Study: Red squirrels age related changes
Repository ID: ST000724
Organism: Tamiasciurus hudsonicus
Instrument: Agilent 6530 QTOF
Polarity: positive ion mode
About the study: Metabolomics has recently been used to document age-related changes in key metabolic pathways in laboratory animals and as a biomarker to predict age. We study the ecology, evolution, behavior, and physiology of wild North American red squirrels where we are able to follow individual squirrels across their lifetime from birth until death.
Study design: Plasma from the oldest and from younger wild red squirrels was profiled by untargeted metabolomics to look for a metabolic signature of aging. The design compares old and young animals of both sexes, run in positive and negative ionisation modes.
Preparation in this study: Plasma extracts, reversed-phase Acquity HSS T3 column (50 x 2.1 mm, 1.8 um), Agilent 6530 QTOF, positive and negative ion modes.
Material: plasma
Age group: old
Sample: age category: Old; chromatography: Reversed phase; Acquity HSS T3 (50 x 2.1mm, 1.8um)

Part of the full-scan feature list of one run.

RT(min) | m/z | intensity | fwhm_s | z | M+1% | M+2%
22.89 | 395.222 | 9.1e4 | 5 | 1 | 24 | 43
22.89 | 295.196 | 4.3e4 | 5 | 1 | 19 | -
22.89 | 336.222 | 3.7e4 | 4 | - | - | -
22.89 | 490.329 | 3.3e4 | 3 | 1 | 37 | -
22.89 | 732.481 | 3.2e4 | 3 | 1 | 40 | -
22.89 | 354.196 | 2.6e4 | 5 | - | - | -
22.89 | 306.277 | 6.2e4 | 2 | - | - | -
22.89 | 284.295 | 5.5e4 | 3 | 1 | 21 | -
22.90 | 585.380 | 9.8e4 | 6 | 1 | 33 | 11
22.90 | 569.387 | 5.8e4 | 4 | 1 | 35 | 12
22.94 | 567.371 | 3.8e4 | 7 | 1 | 37 | -
22.95 | 583.366 | 2.0e5 | 5 | 1 | 32 | -
22.96 | 321.211 | 9.1e4 | 4 | 1 | 20 | -
22.96 | 671.576 | 8.6e4 | 17 | 1 | 48 | 13
22.96 | 546.357 | 6.4e4 | 3 | 1 | 31 | 7
22.96 | 603.466 | 5.3e4 | 3 | 1 | 43 | 14
22.96 | 364.208 | 4.5e4 | 4 | - | - | -
22.96 | 310.311 | 4.1e4 | 3 | 1 | 22 | -
22.96 | 327.228 | 2.9e4 | 3 | 1 | 19 | -
22.96 | 362.237 | 2.3e4 | 4 | - | - | -
22.96 | 283.263 | 2.3e4 | 3 | - | - | -
22.97 | 380.211 | 1.1e5 | 5 | 1 | 22 | 39
22.97 | 381.298 | 1.0e5 | 3 | - | - | -
22.97 | 332.293 | 7.1e4 | 3 | 1 | 24 | -
22.97 | 879.741 | 3.0e4 | 7 | 1 | 63 | 27
22.97 | 899.712 | 2.8e4 | 7 | 1 | 59 | -
22.97 | 339.185 | 2.6e4 | 5 | 1 | 23 | 43
22.97 | 625.588 | 2.4e4 | 3 | 1 | 42 | -
22.98 | 574.387 | 1.7e5 | 3 | 1 | 31 | 6
22.98 | 647.571 | 1.4e5 | 3 | 1 | 43 | -
22.99 | 552.404 | 8.5e4 | 4 | 1 | 29 | -
23.01 | 293.248 | 1.6e5 | 3 | 1 | 19 | 2
23.01 | 315.230 | 5.3e4 | 3 | 1 | 23 | -
23.04 | 716.461 | 3.6e4 | 3 | 2 | 78 | -
23.04 | 738.475 | 2.3e4 | 3 | 2 | 75 | -
23.04 | 672.434 | 7.6e4 | 3 | 2 | 71 | -
23.04 | 694.447 | 5.3e4 | 3 | 2 | 76 | -
23.04 | 669.954 | 3.1e4 | 3 | 2 | 76 | -
23.04 | 691.967 | 2.3e4 | 3 | 2 | 78 | -
23.05 | 628.409 | 1.2e5 | 3 | 2 | 69 | -
23.05 | 650.422 | 1.0e5 | 3 | 2 | 67 | -
23.05 | 625.929 | 5.2e4 | 3 | 2 | 71 | -
23.05 | 647.942 | 4.1e4 | 3 | 2 | 73 | -
23.06 | 606.396 | 1.4e5 | 3 | 2 | 66 | -
23.06 | 603.917 | 5.8e4 | 3 | 2 | 67 | -
23.07 | 562.371 | 1.5e5 | 3 | 2 | 60 | -
23.07 | 584.384 | 1.5e5 | 3 | 2 | 64 | -
23.07 | 559.891 | 6.1e4 | 3 | 2 | 61 | -
23.07 | 581.904 | 6.0e4 | 3 | 2 | 64 | -
23.08 | 540.358 | 1.3e5 | 3 | 2 | 58 | -
23.08 | 537.878 | 5.2e4 | 3 | 2 | 61 | -
23.08 | 515.865 | 4.2e4 | 3 | 2 | 56 | -
23.09 | 518.346 | 1.1e5 | 3 | 2 | 56 | -
23.09 | 496.334 | 8.5e4 | 3 | 2 | 54 | -
23.09 | 969.674 | 3.2e4 | 3 | 1 | 57 | 19
23.09 | 493.851 | 3.1e4 | 3 | 2 | 58 | -
23.09 | 474.319 | 6.3e4 | 3 | 2 | 52 | -
23.09 | 881.625 | 4.3e4 | 3 | 1 | 48 | 15
23.09 | 925.650 | 3.4e4 | 3 | 1 | 52 | -
23.10 | 837.596 | 4.7e4 | 3 | 1 | 48 | 14
23.10 | 452.306 | 4.6e4 | 3 | 2 | 49 | -
23.10 | 430.292 | 3.1e4 | 3 | 2 | 42 | -
23.11 | 793.569 | 4.7e4 | 3 | 1 | 43 | 12
23.11 | 749.541 | 4.7e4 | 3 | 1 | 43 | 13
23.12 | 705.514 | 4.9e4 | 3 | 1 | 39 | 11
23.13 | 365.246 | 2.0e5 | 3 | 1 | 24 | -
23.13 | 343.264 | 8.1e4 | 3 | 1 | 27 | 4
23.13 | 661.487 | 4.7e4 | 3 | 1 | 36 | 10
23.13 | 617.461 | 4.3e4 | 3 | 1 | 35 | 10
23.13 | 360.291 | 3.9e4 | 3 | 1 | 28 | -
23.14 | 413.268 | 2.8e5 | 3 | 1 | 25 | 4
23.14 | 391.286 | 5.1e4 | 3 | 1 | 25 | -
23.14 | 573.435 | 3.5e4 | 3 | 1 | 35 | 9
23.14 | 803.545 | 3.3e4 | 2 | 1 | 51 | 17
23.14 | 783.576 | 8.2e4 | 3 | 1 | 54 | 16
23.14 | 529.408 | 2.9e4 | 3 | 1 | 31 | 8
23.16 | 393.298 | 1.4e6 | 4 | 1 | 25 | 4
23.16 | 763.607 | 3.2e5 | 2 | 1 | 49 | 13
23.16 | 371.316 | 2.4e5 | 3 | 1 | 24 | 3
23.16 | 416.373 | 2.5e4 | 3 | 1 | 30 | -
23.17 | 319.264 | 5.4e5 | 3 | 1 | 22 | 3
23.17 | 341.246 | 1.5e5 | 3 | 1 | 22 | -
23.17 | 179.109 | 5.6e4 | 3 | 2 | 22 | -
23.17 | 287.237 | 3.9e4 | 3 | 1 | 20 | -
23.17 | 338.237 | 2.7e4 | 2 | 2 | 50 | -
23.19 | 445.330 | 1.4e5 | 3 | 1 | 27 | -
23.20 | 369.352 | 3.9e4 | 5 | 1 | 31 | -
23.21 | 295.264 | 2.6e5 | 3 | 1 | 21 | 2
23.21 | 167.109 | 7.4e4 | 3 | 2 | 21 | -
23.21 | 314.237 | 5.2e4 | 3 | 2 | 42 | -
23.21 | 263.237 | 4.1e4 | 3 | 1 | 21 | -
23.21 | 317.246 | 2.7e4 | 3 | 1 | 24 | -
23.22 | 397.272 | 2.7e4 | 3 | - | - | -
23.24 | 879.743 | 2.5e4 | 10 | - | - | -
23.24 | 423.254 | 7.6e4 | 4 | 1 | 25 | 40
23.24 | 323.226 | 4.2e4 | 4 | 1 | 21 | -
23.24 | 364.253 | 3.1e4 | 4 | 1 | 25 | -
23.24 | 407.253 | 2.6e4 | 4 | - | - | -
23.30 | 360.325 | 3.4e5 | 3 | 1 | 23 | -
23.30 | 338.343 | 2.5e5 | 3 | 1 | 23 | 3
